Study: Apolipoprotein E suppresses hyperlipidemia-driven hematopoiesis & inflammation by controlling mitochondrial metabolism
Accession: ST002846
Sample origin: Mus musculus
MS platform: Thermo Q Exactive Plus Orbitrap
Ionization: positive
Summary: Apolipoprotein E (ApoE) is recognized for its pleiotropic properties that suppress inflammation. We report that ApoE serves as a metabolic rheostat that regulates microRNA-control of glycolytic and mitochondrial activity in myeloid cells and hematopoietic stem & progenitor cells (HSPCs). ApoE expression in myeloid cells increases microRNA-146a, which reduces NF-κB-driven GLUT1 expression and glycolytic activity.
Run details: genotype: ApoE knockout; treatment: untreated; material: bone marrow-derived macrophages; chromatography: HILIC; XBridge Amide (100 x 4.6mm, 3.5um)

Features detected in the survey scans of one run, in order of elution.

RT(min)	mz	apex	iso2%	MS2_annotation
10.14	268.9922	6.9e6	-
10.17	64.0160	1.8e8	-
10.22	64.0160	1.8e8	-
10.22	186.9884	3.0e6	-
10.22	350.9835	1.2e6	-
10.28	64.0160	1.8e8	-
10.28	186.9875	3.1e6	-
10.28	366.0118	1.4e6	-
10.30	284.0093	2.9e6	-
10.30	120.0032	2.3e6	-
10.30	202.0063	1.3e6	-
10.30	448.0151	1.3e6	-
10.33	104.9966	1.5e6	-
10.36	104.9923	2.3e8	-
10.41	64.0160	1.8e8	-
10.41	106.9965	1.3e6	-
10.44	296.0658	4.4e6	-
10.47	191.0402	2.3e7	-
10.47	355.0461	1.1e7	-
10.47	437.0492	7.6e6	-
10.47	519.0525	7.0e6	5
10.47	601.0553	5.2e6	7
10.47	526.1012	4.2e6	-
10.47	683.0569	3.9e6	13
10.47	765.0597	2.8e6	-
10.47	130.0499	2.7e6	-
10.49	64.0160	1.8e8	-
10.49	280.0919	5.1e7	1
10.49	362.0948	1.7e7	2
10.49	273.0433	1.0e7	-
10.49	147.0764	1.0e7	-	C5H10N2O3 [M+H]+
10.49	258.1102	7.5e6	-
10.49	537.1949	6.4e6	-
10.49	83.0604	4.3e6	-
10.49	847.0624	2.0e6	-
10.49	448.1426	1.7e6	-
10.49	82.0263	1.6e6	-
10.49	169.0584	1.5e6	-
10.52	104.1070	2.8e7	-
10.52	444.0979	5.1e6	-
10.52	608.1040	3.1e6	-
10.52	690.1060	1.9e6	-
10.52	772.1081	1.3e6	-
10.58	104.9884	1.8e6	-
10.60	162.9977	4.3e6	-
10.60	266.9831	3.7e6	-
10.60	184.9798	2.9e6	-
10.60	348.9858	2.6e6	-
10.60	512.9923	2.1e6	-
10.60	430.9887	2.1e6	-
10.60	245.0009	1.6e6	-
10.60	594.9949	1.5e6	-
10.60	676.9965	1.2e6	-
10.63	268.9923	7.4e6	-
10.63	83.0604	4.3e6	-
10.63	268.9789	1.5e6	-
10.66	186.9883	3.0e6	-
10.66	150.0138	1.8e6	-
10.66	104.9961	1.7e6	-
10.66	314.0198	1.2e6	-
10.68	104.9923	2.4e8	-
10.68	64.0160	1.9e8	-
10.68	434.0076	1.6e7	-
10.68	186.9920	8.6e6	-
10.68	269.0179	1.1e6	-
10.71	105.0423	9.9e7	-
10.71	66.3336	2.5e6	-
10.74	187.0039	2.5e6	-
10.74	104.9961	1.5e6	-
10.74	584.9830	1.3e6	-
10.77	64.0160	1.7e8	-
10.77	351.0237	1.3e6	-
10.82	106.0456	4.7e6	-
10.82	342.0298	1.4e6	-
10.82	238.0449	1.2e6	-
10.85	64.0159	1.9e8	-
10.87	64.0160	1.8e8	-
10.87	260.0272	1.8e6	-
10.93	268.9866	4.3e6	-
10.93	186.9884	3.2e6	-
10.93	638.0110	3.1e6	-
10.93	761.5157	1.9e6	-
10.93	350.9835	1.4e6	-
10.93	666.9861	1.3e6	-
10.96	64.0159	2.0e8	-
10.96	105.0423	9.8e7	-
10.96	844.0207	4.4e6	-
10.96	374.9625	1.7e6	-
10.96	843.5189	1.4e6	-
10.96	543.9818	1.3e6	-
10.98	104.9923	2.4e8	-
10.98	599.0150	2.5e6	-
10.98	66.3336	2.4e6	-
10.98	720.5152	1.7e6	-
10.98	679.5138	1.5e6	-
11.06	64.0160	1.9e8	-
11.06	148.0604	2.2e6	-	glutamic acid, C5H9NO4 [M+H]+
11.09	192.0242	7.7e6	-
11.09	214.0062	6.7e6	-
11.09	296.0090	5.8e6	-
11.09	378.0120	5.0e6	-
11.09	460.0152	3.8e6	-
11.09	542.0186	3.6e6	-
11.09	624.0204	2.6e6	-
11.09	706.0232	2.3e6	-
11.09	788.0253	1.6e6	-
11.09	870.0289	1.2e6	-
11.12	64.0160	1.9e8	-
11.15	186.9870	3.0e6	-
11.15	802.5185	1.9e6	-
11.15	526.9879	1.2e6	-
11.17	64.0160	1.9e8	-
11.20	105.0423	9.3e7	-
11.23	64.0177	1.6e6	-
11.23	104.9960	1.5e6	-
11.25	620.9707	1.1e6	-
11.28	104.9923	2.4e8	-
11.28	146.0188	7.4e7	-
11.28	186.9920	6.7e6	-
11.28	292.9595	2.6e6	-
11.28	186.9884	2.3e6	-
11.31	226.9878	2.9e6	-
11.31	187.0047	1.9e6	-
11.34	64.0160	9.3e7	-
11.34	83.0604	7.2e6	-
11.34	363.9964	4.6e6	-
11.34	445.9995	3.5e6	-
11.34	528.0029	2.5e6	-
11.34	610.0047	1.9e6	-
11.34	178.9927	1.6e6	-
11.34	692.0072	1.3e6	-
11.36	178.0087	1.8e7	-
11.36	199.9906	7.4e6	-
11.36	281.9935	7.3e6	-
11.36	260.0118	4.5e6	-
11.39	134.0448	6.2e6	-	C4H7NO4 [M+H]+
11.47	83.0604	9.1e6	-
11.47	118.0863	1.4e6	-	C5H12NO2+
11.47	310.1132	1.3e6	-
11.56	202.9693	5.7e6	-
11.56	128.9535	3.7e6	-
11.56	79.9897	2.7e6	-
11.61	105.9956	1.2e6	-
11.64	64.0160	4.6e7	-
11.67	249.1081	1.9e6	-
11.70	81.0448	2.3e6	-
11.73	83.0604	9.2e6	-
11.73	120.9663	3.7e6	-
11.75	132.1020	3.1e6	-	C6H14NO2+
11.75	90.0550	2.3e6	-
11.87	309.1290	2.9e6	2
11.87	157.1700	2.1e6	-
11.87	331.1109	1.2e6	-
11.89	64.0160	2.3e7	-
11.92	83.0604	8.2e6	-
12.07	146.0189	7.9e6	-
12.15	664.1157	4.2e6	5
12.15	118.0863	1.2e6	-
12.21	123.0553	5.1e6	-
12.21	608.0888	1.4e6	5
12.27	64.0160	1.5e7	-
12.27	118.0863	1.2e6	-
12.44	122.0812	1.4e6	-
12.47	142.9386	1.1e6	-
12.50	615.1534	2.6e6	5
12.53	164.9206	1.3e6	-
12.56	142.9386	3.8e6	-
12.56	262.8880	1.6e6	-
12.59	183.9652	3.4e6	4
12.59	257.9326	1.6e6	-
12.59	158.9125	1.6e6	-
12.59	101.0710	1.1e6	-
12.65	309.1291	3.6e6	-
12.65	170.0577	1.7e6	-
12.65	118.0863	1.3e6	-	C5H12NO2+
12.67	64.0160	1.2e7	-
12.67	132.0768	1.0e7	1
12.67	105.0424	8.6e6	-
12.67	83.0604	8.6e6	-
12.67	156.0768	1.4e6	-	C6H9N3O2 [M+H]+
12.70	212.0431	6.1e7	1	Phosphocreatine, C4H10N3O5P [M+H]+
12.70	234.0251	1.1e7	1
12.70	216.0144	2.5e6	-
12.70	423.0787	1.8e6	-
12.70	249.9990	1.7e6	7
12.73	129.1023	2.0e6	-
12.73	237.9964	1.3e6	-
12.76	156.0420	3.1e6	-
12.79	105.0423	9.9e6	-
12.79	104.9924	8.6e6	-
12.81	64.0160	1.2e7	-
12.81	156.0420	5.2e6	1
12.81	114.0663	2.5e6	-	C4H8N3O+
12.84	178.0240	1.3e6	-
12.87	83.0604	7.7e6	-
12.90	104.9924	8.2e6	-
12.93	118.0863	1.1e6	-	C5H12NO2+
12.96	64.0160	8.8e6	-
13.05	164.0082	3.4e6	-
13.13	64.0160	9.5e6	-
13.16	142.0264	3.5e7	1
13.16	164.0083	5.7e6	-
13.16	283.0454	2.2e6	2
13.16	185.9903	2.2e6	-
13.16	205.0348	1.7e6	-
13.19	83.0604	7.7e6	-
13.19	104.9924	5.3e6	-
13.36	79.9897	1.9e6	-
13.45	164.0083	2.5e6	-
13.45	81.0448	1.9e6	-
13.48	64.0160	7.6e6	-
13.48	203.1503	3.3e6	-
13.51	118.0863	1.2e6	-	C5H12NO2+
13.57	64.0160	7.5e6	-
13.57	83.0604	7.3e6	-
13.57	105.0424	6.7e6	-
13.60	181.0285	2.3e6	-
13.63	276.1554	1.9e6	-
13.63	122.0812	1.7e6	-
13.77	64.0160	6.9e6	-
13.80	118.0863	1.1e6	-	C5H12NO2+
13.89	184.0733	2.7e7	1	C5H15NO4P+
13.89	206.0553	5.5e6	1
13.89	222.0292	1.4e6	6
13.95	64.0160	7.1e6	-
13.95	79.9897	2.1e6	-
13.97	118.0863	1.2e6	-	C5H12NO2+
14.03	83.0604	7.0e6	-
14.18	83.0604	6.6e6	-
14.26	427.0948	4.7e6	7
14.35	83.0604	7.1e6	-
14.35	132.1019	2.6e6	-	C6H14NO2+
14.35	114.0663	1.3e6	-	C4H8N3O+
14.41	122.0812	2.0e6	-
14.47	83.0604	6.5e6	-
14.47	64.0160	5.2e6	-
14.47	175.1182	1.4e6	-	Arginine, C6H14N4O2 [M+H]+
14.56	118.0863	1.1e6	-	C5H12NO2+
14.61	508.0029	4.7e6	3
14.61	181.0284	3.3e6	-
14.64	64.0160	6.3e6	-
14.64	132.1020	2.7e6	-	C6H14NO2+
14.64	246.1812	1.4e6	-
14.67	260.1970	1.1e7	-
14.67	118.0863	1.2e6	-	C5H12NO2+
14.73	197.1008	1.4e6	-
14.81	64.0160	5.9e6	-
14.81	105.0423	4.2e6	-
14.84	147.1127	1.1e7	-
14.84	83.0604	7.4e6	-
14.87	132.1019	2.7e6	-
14.90	189.1597	8.0e6	-
14.90	161.1283	1.4e6	-
14.93	175.1189	6.3e7	-	Arginine, C6H14N4O2 [M+H]+
14.93	83.0604	7.8e6	-
14.95	613.1578	1.2e7	10
14.95	122.0812	2.7e6	-
14.98	147.1128	4.3e7	-
14.98	130.0863	9.9e6	-	C6H12NO2+
15.04	161.1284	7.8e6	1
15.07	83.0604	7.5e6	-
15.07	64.0160	5.5e6	-
15.27	83.0604	7.0e6	-
15.27	122.0812	2.3e6	-
15.29	64.0160	4.5e6	-
15.38	64.0160	4.3e6	-
15.38	105.0424	3.8e6	-
15.47	83.0604	6.4e6	-
15.50	79.9898	1.8e6	-
15.64	81.0448	1.6e6	-
15.79	79.9898	1.9e6	-
16.11	64.0160	3.0e6	-
16.17	64.0160	3.3e6	-
16.20	83.0604	6.0e6	-
16.20	79.9897	1.7e6	-
16.20	81.0448	1.5e6	-
16.47	105.0424	2.9e6	-
16.50	64.0160	2.9e6	-
16.65	83.0604	5.5e6	-
16.68	64.0160	2.9e6	-
16.79	64.0160	2.9e6	-
16.91	122.0812	2.4e6	-
17.17	83.0604	5.4e6	-
17.26	64.0160	2.6e6	-
17.29	83.0605	4.7e6	-
17.44	105.0424	2.4e6	-
17.47	122.0812	2.5e6	-
17.59	122.0812	2.6e6	-
17.71	79.9897	1.7e6	-
17.76	105.0423	2.4e6	-
17.79	83.0604	5.4e6	-
17.97	79.9897	1.7e6	-
18.06	83.0604	5.7e6	-
18.12	79.9898	1.8e6	-
18.15	83.0604	6.5e6	-
18.15	64.0160	2.9e6	-
18.24	64.0160	2.8e6	-
18.26	79.9898	2.0e6	-
18.44	122.0812	2.6e6	-
18.44	79.9898	2.0e6	-
18.50	105.0424	2.9e6	-
18.53	79.9898	2.2e6	-
18.70	105.0424	3.0e6	-
18.76	64.0160	3.0e6	-
18.79	83.0604	7.6e6	-
18.85	64.0160	3.0e6	-
